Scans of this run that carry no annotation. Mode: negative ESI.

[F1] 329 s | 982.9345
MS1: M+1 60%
  Ion m/z abundance
-------------------
  141.015      1000
  142.016       333
  305.021       333
  661.061       333
  720.920       333
  786.926       333
  825.370       333
  825.471       333
  884.926       333
  922.941       333

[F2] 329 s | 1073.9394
  Ion m/z abundance
-------------------
  141.016      1000
  223.029       333
  582.056       333
  633.033       333
  715.009       333
  908.920       333
  909.891       333
  910.056       333
  910.984       333
  931.996       333
  991.890       667
  991.912       333
  991.947       333
  992.009       333
 1014.028       667
 1032.935       667

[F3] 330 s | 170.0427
  Ion m/z abundance
-------------------
   88.042      1000

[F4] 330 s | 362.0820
  Ion m/z abundance
-------------------
   59.009        72
   88.044        36
  116.071      1000
  116.975       144
  141.018       108
  198.073       267

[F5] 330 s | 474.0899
  Ion m/z abundance
-------------------
   59.013        96
  130.082        96
  141.018       288
  141.028        96
  146.078       840
  146.100        96
  212.050        96
  212.086       192
  227.103        96
  228.089      1000
  246.967        96
  310.940        96
  311.066        96
  333.044       192

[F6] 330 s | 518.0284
  Ion m/z abundance
-------------------
   59.014        72
   99.009        24
  108.014       121
  141.018      1000
  142.023        24
  145.963        24
  181.006        48
  181.013        24
  190.013       350
  203.056        48
  223.020        72
  246.980        72
  263.010        48
  263.024        24
  271.933        24
  272.012        48
  328.987        48
  353.935        24
  436.202        24

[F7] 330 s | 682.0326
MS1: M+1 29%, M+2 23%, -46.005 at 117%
  Ion m/z abundance
-------------------
   59.010        73
  141.020       757
  190.013       293
  196.055        73
  212.050       220
  212.082        73
  223.020       366
  272.005        73
  272.019       147
  294.047        73
  294.069        73
  305.019      1000
  352.955        73
  353.959        73
  354.020       366
  376.058        73
  376.102        73
  387.020       220
  434.912        73
  435.926        73
  435.947       220
  436.014       147
  436.035       293
  440.937        73
  469.029        73
  516.945        73
  517.956       147
  556.928        73

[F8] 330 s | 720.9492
  Ion m/z abundance
-------------------
  141.016       750
  190.017       500
  212.054       250
  212.095       250
  223.022       750
  230.031       250
  272.024       250
  305.012       750
  354.020       500
  375.004       250
  387.036       250
  388.027       250
  393.033       250
  412.986       250
  415.036       250
  415.059       250
  434.956       500
  436.014       250
  458.057       250
  458.899       250
  474.939       500
  475.068       250
  497.036       500
  516.942       500
  516.971       500
  517.949       250
  556.935      1000
  638.940       500

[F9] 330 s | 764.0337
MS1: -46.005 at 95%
  Ion m/z abundance
-------------------
   59.016       118
  141.016      1000
  212.091       118
  223.020       235
  224.018       118
  272.007       353
  272.038       118
  305.024       711
  306.023       235
  353.996       118
  354.014       353
  387.025       708
  388.032       118
  434.950       235
  435.926       118
  435.970       118
  436.023       714
  469.029       235
  516.949       235
  517.940       353
  518.010       353
  598.930       235
  598.961       235
  599.948       235
  638.937       235
  638.958       235
  681.939       235
  681.961       353

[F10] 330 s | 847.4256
  Ion m/z abundance
-------------------
   88.040        45
  141.023       134
  212.068        45
  223.018        45
  272.017        45
  305.009        45
  305.021        45
  354.014        45
  387.025        89
  436.026        45
  518.029        45
  519.040        45
  552.018        45
  600.943        45
  638.958        45
  661.332        45
  787.257        45
  817.401       179
  818.406        89
  829.404        89
  829.428        89
  847.432      1000

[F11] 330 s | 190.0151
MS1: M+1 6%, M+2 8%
  Ion m/z abundance
-------------------
   59.014        63
   63.962      1000
   64.972       189
  108.017       253
  108.025        63

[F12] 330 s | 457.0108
  Ion m/z abundance
-------------------
   59.016        98
  116.071        25
  116.080        49
  116.976        25
  126.998        25
  130.053       331
  130.085        73
  141.016       236
  160.965        25
  170.044        49
  171.042        25
  171.053        25
  198.073       184
  199.069        25
  211.001      1000
  211.056        25
  211.093        25
  211.996        25
  212.052       394
  212.089        73
  223.016        25
  242.971        49
  293.004       367

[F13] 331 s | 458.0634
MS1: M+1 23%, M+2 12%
  Ion m/z abundance
-------------------
   59.017        55
   72.991        11
  113.030        11
  129.991        11
  130.052       558
  130.087        66
  131.057        22
  141.015       219
  146.083        11
  170.046        11
  196.055        11
  210.999       106
  212.005        43
  212.052      1000
  212.091       214
  213.002        11
  213.055        33
  223.016        11
  292.997        33
  294.001        11
  294.061        11
  324.965        11

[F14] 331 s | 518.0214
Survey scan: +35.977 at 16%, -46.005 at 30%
  Ion m/z abundance
-------------------
   59.013        98
   88.041        49
  108.014       612
  130.052       266
  130.090        98
  135.032        49
  141.013      1000
  170.042        98
  190.017       892
  211.007        98
  212.052       712
  212.091       145
  223.022       146
  243.092        49
  272.017       146
  310.927        49
  354.004        49

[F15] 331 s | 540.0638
  Ion m/z abundance
-------------------
   59.014        18
  108.005        18
  128.036        18
  130.053       143
  130.082        37
  141.020       394
  143.989        18
  170.050        18
  184.020        18
  190.015        55
  196.057        18
  210.993        18
  212.001        18
  212.054      1000
  212.091       219
  213.060        37
  223.016        37
  223.029        37
  246.972        18
  292.084        18
  293.007        37
  293.021        37
  294.008        37
  294.052        73
  294.102        37
  360.078        18
  376.042        18
  376.058        37

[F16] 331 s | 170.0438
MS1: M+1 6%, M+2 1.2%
  Ion m/z abundance
-------------------
   59.013       109
   88.040      1000

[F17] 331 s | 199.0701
  Ion m/z abundance
-------------------
   87.775        14
   88.040      1000

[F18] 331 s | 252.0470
  Ion m/z abundance
-------------------
   59.015       144
   88.040      1000
  128.034        12
  130.050        17

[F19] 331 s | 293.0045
  Ion m/z abundance
-------------------
   59.019        30
   71.010        10
   75.007        10
   78.960       389
   88.041       343
   89.046        10
   96.972        87
  100.003        10
  107.049        10
  135.031        10
  138.978       196
  162.977        30
  169.061        10
  170.033        20
  192.986        20
  211.003      1000

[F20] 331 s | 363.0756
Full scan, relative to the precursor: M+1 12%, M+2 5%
  Ion m/z abundance
-------------------
   59.013        31
   88.041      1000
  116.975        12
  141.018        12
  170.044       230
  199.071       175

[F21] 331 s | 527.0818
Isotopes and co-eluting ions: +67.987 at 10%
  Ion m/z abundance
-------------------
   59.016        17
   88.040       159
  130.060        26
  141.016       190
  170.040      1000
  171.055        26
  199.071       670
  211.003        17
  212.056        43
  223.020        34
  252.047        81
  281.076        48
  292.999        17
  334.050        17
  363.071        17
  444.982        17

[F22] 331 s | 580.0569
  Ion m/z abundance
-------------------
   59.013        27
   88.038       144
  112.987        14
  113.028        14
  130.049        14
  141.018       684
  142.021        14
  170.042      1000
  171.044        27
  199.067       195
  223.014        68
  224.014        14
  252.047       223
  261.131        14
  281.073        27
  305.029        68
  305.065        14
  306.018        14
  334.050       171
  358.007        14
  363.076        14
  387.022        27
  387.039        14
  415.970        14
  416.047        27
  416.890        14
  540.912        14

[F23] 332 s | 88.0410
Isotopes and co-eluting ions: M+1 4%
  Ion m/z abundance
-------------------
   42.042      1000
   44.999      1000

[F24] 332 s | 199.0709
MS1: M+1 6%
  Ion m/z abundance
-------------------
   88.040      1000

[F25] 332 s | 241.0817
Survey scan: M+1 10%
  Ion m/z abundance
-------------------
   59.015        27
   62.967        12
   66.033        12
   68.051        28
   71.015        33
   73.030        16
   78.958       249
   82.028        21
   84.046        63
   86.021        12
   88.042       369
   96.972        90
  112.040        21
  120.967        55
  128.034       229
  130.050      1000
  130.090        16
  211.001        12

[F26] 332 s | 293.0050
  Ion m/z abundance
-------------------
   59.015        23
   62.961        15
   78.959       285
   80.984        15
   88.042        77
   89.041        15
   96.970       161
  128.034        59
  130.050       193
  135.027        15
  138.980       212
  162.980        30
  192.986        23
  210.999      1000

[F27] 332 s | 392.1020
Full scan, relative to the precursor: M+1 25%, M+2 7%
  Ion m/z abundance
-------------------
   88.040      1000
  170.044       116
  199.067       385

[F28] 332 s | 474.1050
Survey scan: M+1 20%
  Ion m/z abundance
-------------------
   88.040       411
  141.015        19
  170.038       456
  199.071      1000
  200.074        25
  210.995        25
  212.060        12
  281.064        12

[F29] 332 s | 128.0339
  Ion m/z abundance
-------------------
   86.026       333
   88.046      1000
   88.051       333

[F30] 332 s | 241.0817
  Ion m/z abundance
-------------------
   41.014        14
   59.012        14
   68.053        21
   71.015        36
   73.028        19
   78.960       161
   84.045        59
   86.025        11
   88.040      1000
   96.971        63
  112.040        22
  112.050        20
  120.973        23
  128.034       201
  130.048       796
  130.090        18
  138.981        33
  210.997        11

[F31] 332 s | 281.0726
  Ion m/z abundance
-------------------
   59.020        12
   75.008        16
   88.040      1000
  135.026        26
  170.046        12
  199.069        19

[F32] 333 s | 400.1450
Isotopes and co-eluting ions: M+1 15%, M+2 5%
  Ion m/z abundance
-------------------
   57.036        11
   59.015        42
   71.016       167
   85.029       114
   88.042        44
   89.023       127
   95.014        65
  101.023        11
  113.024      1000
  143.030        25
  161.043       121

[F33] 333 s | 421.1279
  Ion m/z abundance
-------------------
   63.964        20
   71.020        16
   85.032        20
   88.040      1000
   89.022        20
   95.014        12
  108.015        40
  109.016        16
  113.021       206
  161.045        30
  199.067       640
  200.071        12

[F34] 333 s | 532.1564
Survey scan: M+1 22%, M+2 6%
  Ion m/z abundance
-------------------
   88.042       232
  199.067      1000
  200.069        15
  310.102        25

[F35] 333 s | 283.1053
  Ion m/z abundance
-------------------
   88.041      1000
  112.052        38
  128.032        35
  130.052       152

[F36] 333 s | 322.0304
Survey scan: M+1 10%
  Ion m/z abundance
-------------------
   59.014        20
   78.959       125
   78.985        13
   88.038        13
   96.969        47
  119.055        13
  138.979        80
  142.017        20
  162.980        20
  180.063        33
  192.988        13
  211.001      1000

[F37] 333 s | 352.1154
  Ion m/z abundance
-------------------
   59.015        13
   71.011        13
   78.960        38
   88.041      1000
   89.047        25
   98.024        25
  100.025        13
  112.047        38
  112.053        25
  114.058        25
  120.964        13
  126.013        13
  128.034        25
  130.050       496
  130.088        13
  131.034        13
  131.053        13
  131.139        13
  147.068       196
  157.068        13
  170.035        13
  171.075        25
  184.109        13
  189.102        13
  199.067       145
  211.005        25
  241.019        94
  241.084        72

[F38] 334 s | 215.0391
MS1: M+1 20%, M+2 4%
  Ion m/z abundance
-------------------
   41.017        17
   45.997        17
   61.991      1000
   88.041       538
  109.040        17
  130.048        17
  153.055        17

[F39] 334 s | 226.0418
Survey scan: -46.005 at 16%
  Ion m/z abundance
-------------------
   41.016        21
   41.997        14
   44.999        79
   61.989        14
   71.014        14
   72.994       667
   82.027        14
   88.042      1000
   93.048        14
   97.025        14
  110.072        49
  112.049        21
  119.017        14
  128.040        21
  130.053        48
  130.063        14
  154.061        28

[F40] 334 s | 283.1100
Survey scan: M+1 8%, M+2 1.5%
  Ion m/z abundance
-------------------
   88.040      1000
  112.050        31
  130.061        57

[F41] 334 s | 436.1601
  Ion m/z abundance
-------------------
   59.017        14
   72.993        28
   88.040      1000
  112.053        85
  128.031        14
  130.064       860
  131.062        28
  152.045       173
  154.059        14
  199.069        76
  223.081        92
  241.091       946
  247.095        28
  253.086        42
  261.049        14
  263.072       121
  265.097       132
  266.114        28
  282.214        14
  283.112       739
  283.145        14
  284.087        14
  406.201        14

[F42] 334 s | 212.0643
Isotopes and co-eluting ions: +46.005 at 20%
  Ion m/z abundance
-------------------
   41.015        17
   78.960        27
   88.041      1000
  112.055        13
  130.050        27

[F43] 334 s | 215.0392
  Ion m/z abundance
-------------------
   41.016        22
   61.989      1000
   88.041       661
   97.027        14
  130.058        14

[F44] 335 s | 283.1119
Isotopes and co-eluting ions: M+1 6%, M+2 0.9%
  Ion m/z abundance
-------------------
   88.040      1000
  112.052        29
  130.061        54

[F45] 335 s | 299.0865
  Ion m/z abundance
-------------------
   75.007        11
   88.038      1000
  112.052        17
  116.036        17
  117.019        11
  130.061       127
  135.026       105
  146.083        11

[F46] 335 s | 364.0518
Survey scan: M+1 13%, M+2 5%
  Ion m/z abundance
-------------------
   78.960       136
   88.041       468
   96.966        17
  110.071        17
  112.047        52
  130.060       146
  138.979       321
  154.059        17
  170.046        17
  192.992        17
  207.127        35
  211.003      1000
  211.998        17
  226.155        17
  322.015        17

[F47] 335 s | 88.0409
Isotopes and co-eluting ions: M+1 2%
  Ion m/z abundance
-------------------
   45.000      1000
   45.007       500

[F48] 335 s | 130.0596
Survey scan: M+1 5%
  Ion m/z abundance
-------------------
   40.008        18
   41.016      1000
   45.000        11
   55.022        11
   66.036        14
   71.018        11
   82.030        36
   84.048        28
   86.031        14
   88.041       879
  128.034        14

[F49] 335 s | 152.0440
  Ion m/z abundance
-------------------
   41.014       616
   42.035        48
   45.994        48
   86.022        96
   88.042      1000
  128.029        48

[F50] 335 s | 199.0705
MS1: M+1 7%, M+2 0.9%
  Ion m/z abundance
-------------------
   88.041      1000

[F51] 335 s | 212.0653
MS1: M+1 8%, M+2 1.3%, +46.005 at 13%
  Ion m/z abundance
-------------------
   41.015        16
   78.963        10
   88.041      1000
  112.052        11
  130.047        22

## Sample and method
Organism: Homo sapiens
Mass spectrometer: ABI Sciex 6600 TripleTOF
Study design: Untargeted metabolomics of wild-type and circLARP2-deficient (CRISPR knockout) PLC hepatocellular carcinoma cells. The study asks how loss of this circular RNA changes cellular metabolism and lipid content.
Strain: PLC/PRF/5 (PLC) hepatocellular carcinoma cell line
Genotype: wild type
Material: Cultured cells
Run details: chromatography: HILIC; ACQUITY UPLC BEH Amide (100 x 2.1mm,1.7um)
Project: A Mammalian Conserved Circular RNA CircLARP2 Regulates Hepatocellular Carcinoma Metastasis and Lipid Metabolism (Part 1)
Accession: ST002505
